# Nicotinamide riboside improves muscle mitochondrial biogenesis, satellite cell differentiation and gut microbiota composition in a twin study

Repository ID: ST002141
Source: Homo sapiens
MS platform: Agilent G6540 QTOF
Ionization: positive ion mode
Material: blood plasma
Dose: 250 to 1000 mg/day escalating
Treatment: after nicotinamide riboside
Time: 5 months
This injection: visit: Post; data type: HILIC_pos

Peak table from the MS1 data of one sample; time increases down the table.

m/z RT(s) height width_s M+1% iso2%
171.148 318 4.2e2 10 - -
483.409 318 7.8e2 4 - -
386.125 318 6.7e2 6 - -
330.096 318 6.2e2 13 - -
172.107 318 4.0e2 5 - -
391.341 318 3.8e2 14 - -
431.162 319 9.5e2 6 - -
138.056 319 8.7e2 14 - -
79.990 319 8.7e2 16 - -
208.131 319 5.8e2 9 - -
309.226 319 5.3e2 11 - -
472.172 319 4.5e2 5 - -
123.044 320 1.8e3 3 - -
416.145 320 1.7e3 4 - -
119.049 320 1.0e3 2 - -
251.184 320 7.1e2 11 - -
414.267 320 5.8e2 10 - -
242.220 320 5.6e2 3 - -
147.045 320 4.8e2 3 - -
141.067 320 4.0e2 10 - -
266.173 320 8.7e2 15 - -
222.035 320 6.2e2 2 - -
157.134 320 5.7e2 5 - -
502.201 320 5.5e2 18 - -
134.965 320 4.6e2 10 - -
333.301 320 4.6e2 5 - -
206.066 320 4.1e2 4 - -
105.042 321 1.5e3 20 - -
599.233 321 6.9e2 15 - -
528.193 321 6.6e2 6 - -
132.102 321 1.7e3 5 - -
364.340 321 9.9e2 36 - -
425.364 321 6.4e2 12 - -
199.099 321 5.4e2 3 - -
115.086 321 4.1e2 4 - -
474.182 321 3.9e2 12 - -
407.333 322 6.1e2 7 - -
288.089 322 5.7e2 7 - -
457.159 322 4.8e2 8 - -
446.132 322 4.7e2 7 - -
198.157 322 4.7e2 8 - -
224.177 322 4.3e2 7 - -
413.266 323 2.1e3 22 - -
198.127 323 2.1e3 147 - -
276.144 323 1.5e3 2 - -
367.140 323 1.4e3 6 - -
237.169 323 8.2e2 7 - -
211.069 323 6.2e2 7 - -
358.306 323 5.3e2 17 - -
148.095 323 5.2e2 8 - -
361.326 323 2.2e3 18 - -
386.123 323 1.3e3 13 - -
206.061 323 5.7e2 4 - -
265.026 323 4.0e2 12 - -
406.329 324 9.7e2 22 - -
56.049 324 8.0e2 10 - -
85.029 324 4.7e2 10 - -
213.198 324 4.0e2 4 - -
144.103 324 1.8e3 3 - -
143.082 324 7.3e2 4 - -
394.166 324 6.6e2 15 - -
187.080 324 5.0e2 4 - -
141.102 324 4.1e2 17 - -
144.102 325 2.0e3 5 - -
199.102 325 9.7e2 7 - -
395.355 325 6.3e2 17 - -
128.081 325 3.9e2 11 - -
413.085 326 1.8e3 4 - -
220.029 326 1.7e3 4 - -
685.433 326 1.3e3 18 60 -
227.172 326 7.2e2 7 - -
251.188 326 4.7e2 4 - -
474.187 326 4.2e2 10 - -
351.329 326 3.9e2 4 - -
241.129 327 9.9e2 4 - -
584.471 327 6.4e2 23 53 -
295.210 327 4.8e2 13 - -
644.493 327 4.6e2 15 - -
408.306 327 4.4e2 10 - -
615.483 327 4.4e2 4 - -
139.048 327 4.4e2 9 - -
281.195 327 4.3e2 17 - -
457.157 327 4.2e2 4 - -
182.986 327 4.1e2 7 - -
367.143 328 1.1e3 9 - -
150.113 328 8.8e2 2 - -
158.092 328 5.7e2 16 - -
212.173 328 5.7e2 3 - -
362.332 328 4.8e2 10 - -
309.224 328 4.3e2 9 - -
450.318 328 7.2e2 4 - -
541.450 328 4.5e2 15 - -
165.110 328 4.0e2 7 - -
242.223 328 3.9e2 4 - -
90.935 328 3.7e2 5 - -
119.089 329 1.4e3 25 - -
376.301 329 1.1e3 12 - -
152.071 329 9.5e2 2 - -
195.075 329 9.4e2 4 - -
222.113 329 9.1e2 26 - -
377.327 329 6.7e2 6 - -
145.098 329 6.2e2 6 - -
569.379 329 5.3e2 13 - -
390.105 329 5.2e2 10 - -
208.135 329 4.7e2 7 - -
308.290 329 4.5e2 4 - -
220.031 330 1.7e3 11 - -
163.060 330 6.8e2 7 - -
316.321 330 5.4e2 12 - -
429.055 330 5.2e2 13 - -
587.547 330 4.2e2 16 - -
391.102 331 1.7e3 11 - -
156.113 331 4.9e2 31 - -
414.085 331 4.7e2 4 - -
171.185 331 4.4e2 7 - -
80.948 331 1.7e3 13 - -
412.087 331 5.2e2 10 - -
244.192 331 4.8e2 8 - -
145.049 332 5.6e2 16 - -
407.074 332 5.2e2 4 - -
388.356 332 4.6e2 3 - -
413.083 332 1.8e3 15 - -
187.057 332 6.7e2 7 - -
202.068 332 6.2e2 6 - -
300.201 332 4.6e2 10 - -
161.092 332 3.9e2 2 - -
212.177 333 5.4e2 4 - -
193.143 334 7.5e2 21 - -
295.213 334 6.9e2 7 - -
157.134 334 4.9e2 6 - -
240.178 334 4.2e2 4 - -
215.090 334 4.2e2 9 - -
143.081 334 1.8e3 3 - -
501.198 334 1.7e3 13 - -
408.370 334 8.9e2 6 - -
173.129 334 5.9e2 4 - -
172.107 334 5.0e2 12 - -
187.059 334 4.7e2 2 - -
432.119 334 4.6e2 4 - -
363.310 334 4.0e2 6 - -
125.071 334 3.9e2 9 - -
463.977 335 1.4e3 3 - -
197.128 335 4.6e2 6 - -
169.061 335 3.9e2 13 - -
217.107 335 3.8e2 4 - -
817.038 335 2.0e3 2 - -
148.004 335 2.0e3 4 - -
143.048 335 1.1e3 2 - -
588.992 335 1.1e3 2 - -
567.011 335 1.1e3 2 - -
278.125 335 9.8e2 2 - -
714.003 335 6.9e2 3 - -
196.125 335 6.4e2 5 - -
428.336 335 4.3e2 6 - -
383.388 335 4.0e2 6 - -
211.145 335 3.9e2 7 - -
469.394 335 3.7e2 4 - -
441.997 336 1.4e3 3 - -
735.985 336 4.6e2 2 - -
384.348 336 4.6e2 8 - -
90.935 336 3.8e2 29 - -
316.981 337 1.7e3 4 - -
123.055 337 3.9e2 31 - -
414.269 338 4.6e2 6 - -
436.335 338 4.4e2 6 - -
89.060 338 4.1e2 10 - -
384.344 338 4.0e2 6 - -
513.416 338 4.0e2 16 - -
600.466 339 7.3e2 12 - -
284.910 339 4.1e2 4 - -
90.976 340 1.9e3 3 - -
294.939 340 1.7e3 3 - -
362.927 340 1.5e3 2 - -
413.265 340 1.5e3 4 - -
105.042 340 8.4e2 6 - -
216.923 340 6.8e2 3 - -
196.126 340 5.7e2 14 - -
339.037 340 5.3e2 15 - -
144.063 340 1.7e3 2 - -
203.055 340 1.7e3 2 - -
158.963 340 1.5e3 4 - -
250.178 340 1.1e3 4 - -
217.103 340 7.9e2 4 - -
127.050 340 5.8e2 3 - -
256.175 340 5.7e2 27 - -
266.222 340 5.0e2 7 - -
559.512 340 4.2e2 5 - -
113.069 340 4.1e2 4 - -
199.128 341 2.0e3 6 37 -
336.311 341 5.5e2 18 - -
237.235 341 5.2e2 7 - -
133.983 341 4.2e2 4 - -
497.425 341 3.9e2 10 - -
226.159 342 8.7e2 18 - -
223.154 342 8.5e2 23 - -
114.055 342 6.4e2 6 - -
317.056 342 6.1e2 6 - -
117.065 342 4.2e2 5 - -
129.065 342 1.1e3 2 - -
227.175 342 8.8e2 27 - -
155.081 342 4.9e2 12 - -
351.330 342 4.7e2 16 - -
784.530 343 7.6e2 5 - -
436.341 343 5.7e2 6 - -
469.390 343 4.7e2 16 - -
212.173 343 4.1e2 5 - -
56.049 344 1.2e3 5 - -
80.948 344 7.4e2 9 - -
309.226 344 6.7e2 6 - -
208.133 344 5.8e2 4 - -
138.058 344 5.5e2 5 - -
322.283 344 4.8e2 4 - -
237.170 345 1.1e3 24 - -
162.113 345 9.1e2 5 - -
923.021 345 4.2e2 5 - -
570.460 345 1.0e3 7 - -
428.337 345 3.9e2 5 - -
148.097 346 7.9e2 4 - -
644.492 346 5.6e2 21 - -
281.200 346 4.2e2 10 - -
251.185 346 8.2e2 14 - -
176.041 346 6.8e2 2 - -
794.525 346 5.8e2 3 - -
240.181 346 4.9e2 6 - -
312.362 346 4.2e2 5 - -
115.051 346 4.0e2 4 - -
136.048 347 1.9e3 2 - -
114.066 347 8.8e2 3 - -
203.062 347 3.8e2 9 - -
239.150 348 1.2e3 23 - -
259.092 348 5.7e2 2 - -
322.288 348 5.3e2 2 - -
541.453 348 3.8e2 3 - -
556.442 349 9.9e2 30 - -
145.985 349 7.6e2 9 - -
435.322 349 6.7e2 15 - -
155.081 349 6.5e2 5 - -
183.112 349 4.3e2 5 - -
209.164 349 3.9e2 4 - -
160.097 349 3.9e2 5 - -
89.059 349 3.8e2 18 - -
212.104 350 1.6e3 2 - -
212.147 350 1.0e3 39 - -
428.385 350 6.0e2 7 - -
138.057 350 5.9e2 7 - -
184.143 350 5.6e2 11 - -
425.366 350 4.8e2 23 - -
146.081 350 4.4e2 4 - -
167.012 350 4.3e2 5 - -
133.072 351 2.0e3 2 - -
161.092 351 1.6e3 2 - -
283.140 351 1.1e3 4 - -
427.389 351 1.0e3 2 - -
203.103 351 9.3e2 13 - -
209.137 351 8.4e2 14 - -
392.289 351 7.7e2 15 - -
752.503 351 6.9e2 2 - -
281.195 351 5.7e2 14 - -
162.076 351 4.9e2 5 - -
105.072 351 4.3e2 4 - -
310.311 351 1.9e3 52 - -
180.087 351 1.2e3 7 - -
198.160 351 1.2e3 3 - -
364.342 351 8.1e2 7 - -
114.056 351 6.3e2 4 - -
243.289 351 5.7e2 18 - -
139.051 351 5.4e2 7 - -
385.352 351 4.7e2 4 - -
333.299 351 4.5e2 7 - -
285.300 351 4.0e2 4 - -
211.105 352 1.2e3 3 - -
110.026 352 1.1e3 2 - -
384.348 352 6.1e2 17 - -
134.018 352 5.6e2 4 - -
312.237 352 5.0e2 5 - -
119.089 353 9.6e2 15 - -
145.076 353 6.3e2 20 - -
114.064 353 5.4e2 12 - -
226.182 353 4.3e2 7 - -
312.325 353 6.2e2 10 - -
156.112 353 5.2e2 15 - -
512.415 354 1.3e3 120 40 -
198.088 354 1.3e3 2 - -
308.294 354 9.3e2 37 - -
309.225 354 5.8e2 6 - -
174.123 354 5.6e2 12 - -
469.396 354 4.2e2 6 - -
409.371 354 4.2e2 19 - -
111.092 354 4.1e2 6 - -
213.196 354 3.8e2 2 - -
168.123 354 1.2e3 31 - -
173.030 354 8.6e2 2 - -
208.134 354 6.0e2 7 - -
247.093 355 1.6e3 3 - -
242.222 355 4.9e2 8 - -
572.236 355 4.3e2 17 - -
702.535 356 3.8e2 15 - -
223.217 356 3.7e2 14 - -
149.023 356 4.7e2 7 - -
289.292 356 4.6e2 7 - -
261.145 357 1.2e3 2 - -
148.096 357 9.7e2 4 - -
155.082 357 6.5e2 10 - -
237.232 357 5.0e2 12 - -
114.090 357 4.0e2 7 - -
384.400 357 4.0e2 5 - -
336.315 357 6.5e2 6 - -
707.489 357 5.1e2 43 - -
158.153 357 5.0e2 13 - -
378.321 357 4.4e2 19 - -
195.185 357 4.2e2 16 - -
413.264 357 4.0e2 4 - -
244.190 358 1.0e3 15 - -
223.155 358 9.4e2 25 - -
162.074 358 4.2e2 5 - -
196.121 358 4.1e2 4 - -
171.077 359 1.7e3 14 - -
114.055 359 7.1e2 6 - -
311.313 359 5.8e2 26 - -
428.381 359 5.7e2 13 - -
164.029 359 1.7e3 4 - -
56.049 359 1.7e3 4 - -
157.170 359 1.4e3 28 - -
416.145 359 9.5e2 3 - -
189.087 359 6.9e2 5 - -
469.391 359 5.2e2 2 - -
325.199 359 5.1e2 8 - -
614.483 360 8.6e2 40 55 -
394.166 360 8.0e2 20 - -
210.160 360 5.5e2 20 - -
350.326 361 1.3e3 28 - -
225.131 361 6.6e2 18 - -
203.063 361 6.5e2 12 - -
394.162 361 5.1e2 6 - -
312.236 361 3.9e2 8 - -
366.372 361 3.8e2 4 - -
197.090 361 1.6e3 3 - -
537.535 361 9.3e2 20 - -
142.947 361 4.4e2 9 - -
284.295 362 1.5e3 30 - -
203.114 362 7.0e2 4 - -
145.076 362 6.6e2 6 - -
209.136 362 5.3e2 8 - -
571.460 362 4.8e2 39 - -
223.990 362 4.3e2 8 - -
392.286 362 8.5e2 7 - -
199.131 362 6.8e2 13 - -
216.969 362 5.2e2 13 - -
184.073 363 8.8e2 3 - -
226.180 363 8.2e2 7 - -
124.039 363 5.4e2 13 - -
628.499 364 4.2e2 24 - -
288.229 364 3.7e2 6 - -
436.341 364 7.5e2 9 - -
196.126 364 6.4e2 9 - -
210.162 365 5.3e2 9 - -
244.192 365 7.8e2 13 - -
439.383 365 7.2e2 36 - -
395.356 365 6.4e2 14 - -
211.088 365 4.1e2 7 - -
203.108 366 5.9e2 3 - -
115.086 366 4.8e2 8 - -
276.195 367 8.0e2 20 - -
222.111 367 7.5e2 12 - -
377.326 367 6.3e2 46 - -
272.231 367 6.2e2 10 - -
658.510 367 6.2e2 22 - -
213.196 367 4.2e2 5 - -
316.322 367 4.2e2 7 - -
89.060 367 4.0e2 11 - -
367.151 367 1.8e3 3 - -
382.380 367 1.1e3 15 - -
193.145 367 7.9e2 4 - -
413.266 367 5.9e2 10 - -
428.385 367 5.3e2 4 - -
125.987 367 4.6e2 15 - -
679.509 367 3.9e2 21 - -
226.160 368 7.3e2 16 - -
158.154 368 7.1e2 18 - -
105.072 368 3.9e2 9 - -
165.112 368 5.6e2 8 - -
251.186 368 4.9e2 18 - -
454.373 368 4.5e2 4 - -
161.070 368 4.3e2 5 - -
336.315 369 7.3e2 16 - -
436.341 369 6.9e2 10 - -
152.038 370 8.6e2 2 - -
227.174 370 7.0e2 11 - -
152.100 370 4.5e2 5 - -
339.345 370 1.3e3 37 - -
223.989 370 7.5e2 9 - -
358.094 370 4.8e2 6 - -
111.055 371 6.9e2 9 - -
139.050 371 6.0e2 8 - -
208.133 371 5.4e2 16 - -
182.960 371 5.4e2 7 - -
242.223 371 5.3e2 6 - -
141.102 371 4.6e2 17 - -
90.977 371 3.9e2 4 - -
428.381 372 5.6e2 8 - -
